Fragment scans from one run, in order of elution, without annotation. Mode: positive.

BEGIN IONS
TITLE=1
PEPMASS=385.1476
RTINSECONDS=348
85.033 15
85.064 13
149.132 11
150.025 29
223.147 11
225.149 32
287.193 32
305.201 24
323.212 15
349.133 22
367.142 100
368.143 24
383.286 14
385.152 85
END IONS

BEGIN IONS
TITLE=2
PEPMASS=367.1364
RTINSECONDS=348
139.082 27
223.139 47
225.154 42
239.098 24
243.164 70
261.170 22
277.097 26
287.190 100
305.201 50
309.157 30
321.179 23
325.139 23
365.128 32
365.191 25
END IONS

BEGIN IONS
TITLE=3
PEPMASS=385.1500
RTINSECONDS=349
133.065 10
177.110 10
223.135 21
259.157 24
261.170 28
270.177 11
277.172 15
287.184 21
305.199 22
308.900 10
349.136 17
367.145 100
368.144 25
385.156 76
END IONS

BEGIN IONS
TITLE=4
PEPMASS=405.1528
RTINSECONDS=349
222.976 49
269.176 29
276.998 35
277.163 30
279.173 32
303.163 30
334.862 28
367.140 56
369.136 67
371.137 36
387.154 100
388.151 90
388.901 40
397.234 36
END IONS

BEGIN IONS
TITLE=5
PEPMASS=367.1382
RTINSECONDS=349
109.104 41
155.179 39
241.145 55
244.161 36
259.156 100
261.171 88
269.183 65
270.179 44
277.171 36
287.187 81
305.196 80
306.200 94
325.141 46
361.066 37
END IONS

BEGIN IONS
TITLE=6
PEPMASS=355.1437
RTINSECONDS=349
134.998 43
154.931 31
190.954 40
192.139 40
250.940 30
257.101 29
271.330 32
275.185 69
296.292 100
313.199 30
314.123 33
331.188 90
335.168 40
336.146 31
END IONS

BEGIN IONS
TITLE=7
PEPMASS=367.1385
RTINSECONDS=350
120.075 18
155.976 21
243.159 33
244.166 18
269.181 54
277.165 17
285.173 24
287.190 64
300.030 23
300.904 17
305.204 47
306.193 28
345.998 22
367.144 100
END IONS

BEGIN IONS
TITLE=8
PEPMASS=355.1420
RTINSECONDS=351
142.937 9
167.106 10
202.105 11
232.879 10
233.085 9
273.125 9
296.294 100
296.687 14
308.910 9
331.196 9
331.303 10
332.189 11
336.394 12
353.044 10
END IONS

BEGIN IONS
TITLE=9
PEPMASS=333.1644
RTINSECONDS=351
118.062 13
135.079 11
138.133 8
139.121 12
253.212 100
253.278 7
265.119 10
273.138 7
289.916 13
295.192 8
313.192 16
328.298 8
331.324 7
333.167 19
END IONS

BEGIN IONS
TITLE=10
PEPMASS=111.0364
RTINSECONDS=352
88.024 97
98.940 100
99.012 88
101.029 99
END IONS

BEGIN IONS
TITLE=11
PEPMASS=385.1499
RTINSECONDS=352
225.146 21
262.167 19
273.849 21
287.185 57
305.199 63
306.218 17
323.207 20
350.124 17
363.007 19
367.145 100
368.145 28
369.125 16
383.268 31
385.155 91
END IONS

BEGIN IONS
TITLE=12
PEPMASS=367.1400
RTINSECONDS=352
233.081 19
241.076 20
270.177 17
287.189 35
289.220 15
302.880 14
305.192 23
330.387 22
331.227 13
349.145 18
349.880 15
358.277 19
365.131 30
367.143 100
END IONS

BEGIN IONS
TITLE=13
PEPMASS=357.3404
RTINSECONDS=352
84.047 6
130.048 27
148.062 16
222.929 6
239.171 6
261.144 6
262.914 12
271.966 8
272.915 7
296.293 100
297.302 15
298.289 6
341.229 6
355.145 15
END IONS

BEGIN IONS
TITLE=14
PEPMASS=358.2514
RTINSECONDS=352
130.048 9
148.059 8
153.020 6
187.000 5
235.885 5
245.897 6
257.153 8
290.894 7
296.293 100
297.289 10
297.306 11
320.903 6
328.398 5
END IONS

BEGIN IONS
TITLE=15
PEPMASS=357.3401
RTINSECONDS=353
95.078 6
137.128 8
148.063 9
212.213 8
239.176 6
271.924 6
296.292 100
297.299 22
318.855 5
338.674 6
340.403 5
344.017 5
355.150 13
355.287 10
END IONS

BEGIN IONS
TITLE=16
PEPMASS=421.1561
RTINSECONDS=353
243.069 11
321.112 20
322.115 15
347.093 25
348.097 22
348.128 11
351.131 14
360.893 10
369.884 11
377.175 56
387.156 17
403.151 100
404.160 27
405.161 46
END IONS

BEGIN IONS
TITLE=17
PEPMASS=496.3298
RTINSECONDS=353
104.108 26
184.072 56
223.134 7
257.189 8
269.919 8
272.891 9
323.216 7
327.330 6
392.016 9
419.257 7
478.325 10
479.353 7
480.925 9
496.337 100
END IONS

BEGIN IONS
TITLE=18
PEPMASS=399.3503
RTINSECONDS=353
99.042 7
238.921 6
239.253 7
254.879 10
274.893 6
283.912 7
296.293 100
303.899 6
328.842 6
333.340 6
355.016 8
361.861 7
368.871 6
369.340 6
END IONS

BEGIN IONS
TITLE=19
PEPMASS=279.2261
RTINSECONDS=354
95.089 65
109.064 25
109.099 100
123.112 42
133.099 25
137.131 64
151.152 44
163.113 23
175.141 25
191.141 27
209.157 26
223.166 32
233.231 23
272.885 23
END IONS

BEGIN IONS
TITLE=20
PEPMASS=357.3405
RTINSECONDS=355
208.072 11
212.085 13
228.119 10
254.865 11
256.116 11
262.918 14
296.293 100
297.293 22
332.215 12
338.885 13
339.131 11
351.210 9
355.282 14
357.345 64
END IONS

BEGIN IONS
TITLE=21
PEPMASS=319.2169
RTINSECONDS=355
205.918 54
230.924 33
232.930 100
241.944 71
243.894 38
253.036 34
269.928 52
291.135 47
295.042 34
299.894 42
301.213 50
317.189 14
317.278 52
END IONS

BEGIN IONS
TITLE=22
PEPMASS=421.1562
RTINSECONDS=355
305.076 18
348.096 40
351.118 21
355.171 23
365.041 23
371.179 20
375.865 21
377.184 19
387.150 46
387.652 16
388.171 16
403.162 36
405.162 100
410.655 17
END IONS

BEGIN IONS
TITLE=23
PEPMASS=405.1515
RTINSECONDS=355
131.047 19
240.980 21
241.942 23
273.976 20
310.129 27
337.072 22
348.092 18
351.134 35
369.131 18
370.011 18
376.177 20
387.150 100
388.148 27
403.161 34
END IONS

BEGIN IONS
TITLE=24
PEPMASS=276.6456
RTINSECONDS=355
95.085 85
107.085 59
151.144 62
153.090 68
181.124 75
181.170 72
191.141 89
233.223 61
248.938 80
250.937 59
251.081 63
260.932 90
266.940 78
267.958 100
END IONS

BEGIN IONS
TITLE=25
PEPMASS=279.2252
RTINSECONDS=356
85.079 39
95.084 100
97.099 30
123.119 30
137.132 58
149.029 31
151.146 26
165.172 33
177.132 30
179.141 29
191.140 29
219.055 29
238.256 33
243.216 43
END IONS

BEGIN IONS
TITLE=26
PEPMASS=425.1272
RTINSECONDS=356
221.075 16
223.979 14
229.214 19
341.800 16
351.127 21
357.150 32
369.136 35
370.141 16
387.148 21
388.152 22
405.164 100
406.166 25
412.725 15
423.171 43
END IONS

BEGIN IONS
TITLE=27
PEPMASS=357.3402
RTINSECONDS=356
160.027 20
175.937 20
231.141 14
239.168 15
262.934 27
263.934 17
272.886 19
279.130 20
296.295 100
297.298 18
308.847 17
316.179 18
328.385 17
353.011 14
END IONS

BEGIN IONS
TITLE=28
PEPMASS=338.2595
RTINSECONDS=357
129.068 9
133.061 10
142.940 7
146.030 8
190.959 8
232.935 9
249.187 7
278.913 9
292.916 7
292.932 8
317.036 8
318.899 10
336.193 9
338.263 100
END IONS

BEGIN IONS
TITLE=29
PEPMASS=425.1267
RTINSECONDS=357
121.041 5
234.183 5
271.055 6
299.902 6
327.675 6
354.891 6
369.175 5
376.008 7
387.164 9
392.056 5
398.858 5
405.159 26
423.170 25
425.132 100
END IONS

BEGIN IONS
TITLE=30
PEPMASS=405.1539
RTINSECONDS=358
189.115 27
235.177 23
267.039 34
300.849 36
310.179 25
347.085 23
348.102 35
365.093 27
384.164 28
388.892 44
395.216 23
396.842 25
403.152 100
405.158 98
END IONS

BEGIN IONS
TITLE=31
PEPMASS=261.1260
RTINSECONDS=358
160.018 8
176.917 13
183.087 9
184.096 12
185.104 13
192.092 7
217.067 5
253.180 5
259.249 9
261.129 100
END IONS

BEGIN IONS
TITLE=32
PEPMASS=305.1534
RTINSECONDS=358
188.963 3
267.022 9
283.211 12
283.915 12
287.185 6
288.065 6
289.215 8
303.080 12
303.156 9
305.158 100
END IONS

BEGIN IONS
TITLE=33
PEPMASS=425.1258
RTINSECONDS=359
161.133 52
178.115 56
251.075 39
303.366 69
307.276 42
322.309 100
333.242 39
388.854 51
398.488 56
406.159 40
407.297 45
423.169 52
423.260 51
423.311 80
END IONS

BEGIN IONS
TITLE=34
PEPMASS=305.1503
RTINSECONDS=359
175.145 87
194.902 30
253.087 76
253.193 100
259.021 82
END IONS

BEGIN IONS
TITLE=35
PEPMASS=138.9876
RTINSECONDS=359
84.957 41
102.973 42
120.980 100
138.990 37
END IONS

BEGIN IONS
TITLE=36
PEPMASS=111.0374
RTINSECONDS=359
82.053 62
88.929 12
94.016 96
99.016 88
99.033 68
109.041 100
END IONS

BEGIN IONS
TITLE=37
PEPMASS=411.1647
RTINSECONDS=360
124.119 10
132.099 11
154.119 13
207.140 14
241.148 11
243.162 36
261.171 15
279.181 10
287.184 32
331.214 100
332.219 10
349.222 16
393.031 12
393.152 19
END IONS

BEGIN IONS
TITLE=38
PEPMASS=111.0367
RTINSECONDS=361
89.505 35
90.523 88
90.668 4
98.513 39
99.251 7
99.508 36
99.533 94
100.034 12
108.517 29
108.534 100
END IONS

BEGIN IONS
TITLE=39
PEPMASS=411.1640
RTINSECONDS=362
98.973 14
213.106 16
225.149 25
241.151 19
243.158 36
244.163 32
259.157 31
261.174 29
305.202 24
331.216 100
349.226 44
393.155 34
394.161 19
395.182 20
END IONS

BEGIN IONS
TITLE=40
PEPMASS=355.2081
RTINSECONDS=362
89.060 17
107.071 100
187.022 10
205.032 7
220.139 8
254.870 6
275.260 16
278.907 6
302.128 6
307.765 9
309.300 6
313.200 7
350.859 7
355.212 7
END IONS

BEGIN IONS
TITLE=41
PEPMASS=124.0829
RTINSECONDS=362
100.031 22
107.951 25
109.035 15
124.086 100
END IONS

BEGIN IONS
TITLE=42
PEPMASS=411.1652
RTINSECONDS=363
134.995 11
243.167 12
244.232 8
261.174 13
280.186 10
287.188 26
288.198 10
310.898 11
312.991 10
314.212 11
331.217 17
356.834 9
393.161 41
411.171 100
END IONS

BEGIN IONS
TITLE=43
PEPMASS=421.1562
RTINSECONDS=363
218.071 6
243.061 8
321.115 12
338.826 6
343.095 6
347.093 41
377.171 32
378.181 6
403.154 100
404.155 20
405.167 8
418.844 7
419.177 10
421.161 27
END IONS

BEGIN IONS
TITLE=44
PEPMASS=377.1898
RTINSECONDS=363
283.084 12
287.148 20
295.898 14
297.238 100
298.253 17
300.110 11
308.902 12
319.186 12
337.905 10
347.068 17
347.905 17
352.882 15
357.197 14
370.896 13
END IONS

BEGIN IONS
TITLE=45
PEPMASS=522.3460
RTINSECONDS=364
155.925 37
157.922 42
184.076 100
350.398 37
363.203 33
370.837 39
372.884 35
396.850 34
407.352 33
425.763 44
480.228 47
483.829 38
507.487 93
519.618 35
END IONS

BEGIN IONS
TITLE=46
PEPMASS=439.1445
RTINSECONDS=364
137.097 8
257.155 8
289.082 8
392.800 9
395.203 8
402.179 7
411.271 7
412.178 8
419.173 26
421.171 16
424.173 8
428.107 8
437.181 23
439.150 100
END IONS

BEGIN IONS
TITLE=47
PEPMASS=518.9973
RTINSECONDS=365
97.067 30
227.199 78
277.929 28
309.275 36
315.199 41
321.936 28
424.839 45
439.842 28
443.205 30
459.835 27
482.148 29
503.111 29
507.500 100
511.010 28
END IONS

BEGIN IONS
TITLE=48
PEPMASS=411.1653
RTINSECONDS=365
251.076 9
285.166 10
286.167 12
303.181 14
313.199 14
321.192 10
332.283 11
355.222 11
356.329 13
375.150 18
393.159 100
394.173 19
394.297 11
395.100 11
END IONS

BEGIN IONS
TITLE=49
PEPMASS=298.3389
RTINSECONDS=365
95.074 48
163.139 90
168.102 100
209.898 90
210.142 48
233.080 60
241.195 26
257.248 30
283.171 94
END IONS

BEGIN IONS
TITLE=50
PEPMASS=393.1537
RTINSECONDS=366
108.079 21
151.031 26
267.165 100
268.166 22
276.129 24
303.181 72
304.170 25
305.217 21
310.152 22
317.136 55
319.156 36
321.194 26
321.870 38
335.146 36
END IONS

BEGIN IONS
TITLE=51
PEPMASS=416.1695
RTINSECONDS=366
155.920 26
265.166 26
296.836 27
333.860 40
355.262 46
361.057 27
380.154 40
390.857 27
392.909 33
393.157 100
395.169 27
399.179 32
402.662 27
409.940 28
END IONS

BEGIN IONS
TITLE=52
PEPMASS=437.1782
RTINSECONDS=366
173.014 13
241.150 16
331.205 12
332.221 16
357.228 14
365.141 18
375.238 20
393.180 12
401.168 15
419.179 100
420.173 16
421.175 13
434.279 13
435.278 18
END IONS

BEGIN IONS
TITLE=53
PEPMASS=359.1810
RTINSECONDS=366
137.130 18
148.987 100
194.164 22
231.031 25
271.914 28
281.896 24
293.869 22
308.904 23
334.932 22
343.258 17
348.878 21
357.141 15
357.276 27
357.339 13
END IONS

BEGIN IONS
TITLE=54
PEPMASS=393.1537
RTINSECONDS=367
149.016 21
233.079 48
264.056 19
267.165 86
268.164 17
285.178 41
303.182 100
333.239 18
334.846 18
335.150 32
373.344 25
375.151 36
391.142 25
391.168 18
END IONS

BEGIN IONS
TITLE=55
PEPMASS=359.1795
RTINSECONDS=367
89.058 22
148.987 100
149.027 21
149.987 20
256.161 21
262.916 21
300.896 30
319.213 10
323.223 15
330.887 21
339.241 7
340.242 17
357.233 34
357.332 11
END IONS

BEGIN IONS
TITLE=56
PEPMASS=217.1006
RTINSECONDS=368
194.106 10
197.993 11
215.012 4
215.080 12
217.103 100
END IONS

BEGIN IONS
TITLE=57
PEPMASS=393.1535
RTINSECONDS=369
193.165 13
233.075 26
275.119 12
276.132 10
285.179 31
303.181 80
305.217 15
317.142 16
318.140 12
321.194 17
353.164 12
375.152 23
376.150 11
393.159 100
END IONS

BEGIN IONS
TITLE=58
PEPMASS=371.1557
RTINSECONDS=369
97.041 84
190.948 96
215.175 100
246.908 87
267.136 62
277.009 71
285.107 81
293.027 74
320.891 75
325.163 70
339.057 68
352.325 59
353.258 60
369.421 67
END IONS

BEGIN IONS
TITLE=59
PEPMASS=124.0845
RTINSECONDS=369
123.072 23
123.092 29
124.087 100
END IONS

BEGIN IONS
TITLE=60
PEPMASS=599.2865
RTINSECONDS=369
135.114 27
227.198 42
259.060 100
365.864 28
381.167 53
382.167 27
383.173 25
385.765 25
455.215 27
509.436 31
523.139 34
544.180 24
593.300 29
599.294 44
END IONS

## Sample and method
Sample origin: Homo sapiens
Mass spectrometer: maXis
Method: C18 reverse phase, ESI positive, maXis
Material: facial skin swab
Clinical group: healthy
Extract: ethanol-water 1:1
Data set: Shiseido skin samples
